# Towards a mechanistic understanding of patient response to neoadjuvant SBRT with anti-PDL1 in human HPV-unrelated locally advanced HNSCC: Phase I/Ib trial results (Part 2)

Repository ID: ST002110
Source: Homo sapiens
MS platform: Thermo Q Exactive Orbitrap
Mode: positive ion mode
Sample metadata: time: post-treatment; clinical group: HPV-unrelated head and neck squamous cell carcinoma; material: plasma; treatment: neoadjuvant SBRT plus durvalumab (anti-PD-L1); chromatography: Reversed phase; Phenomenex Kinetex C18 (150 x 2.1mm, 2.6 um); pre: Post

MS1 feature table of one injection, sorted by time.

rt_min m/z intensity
0.59 256.984 1.6e5
0.59 439.932 1.5e5
0.59 244.946 1.5e5
0.59 115.028 1.5e5
0.59 263.946 1.4e5
0.59 139.527 1.3e5
0.59 330.931 1.2e5
0.59 174.025 9.6e4
0.59 302.935 9.6e4
0.59 286.025 8.0e4
0.59 410.951 2.9e5
0.59 354.948 2.3e5
0.59 229.937 2.3e5
0.59 483.904 2.1e5
0.59 325.952 1.9e5
0.59 117.990 1.7e5
0.59 371.957 1.6e5
0.59 235.952 1.2e5
0.59 455.910 1.1e5
0.59 195.061 9.0e4
0.60 147.516 4.9e5
0.60 182.033 4.8e5
0.60 74.033 4.5e5
0.60 180.044 4.1e5
0.60 274.914 4.0e5
0.60 499.881 3.9e5
0.60 328.897 3.8e5
0.60 346.908 3.6e5
0.60 170.066 3.5e5
0.60 213.018 3.1e5
0.60 105.003 3.0e5
0.60 300.963 2.1e5
0.60 127.003 2.1e5
0.60 184.003 2.1e5
0.60 93.015 2.0e5
0.60 111.549 1.8e5
0.60 292.925 1.6e5
0.60 86.993 1.6e5
0.60 120.032 1.5e5
0.60 251.929 1.4e5
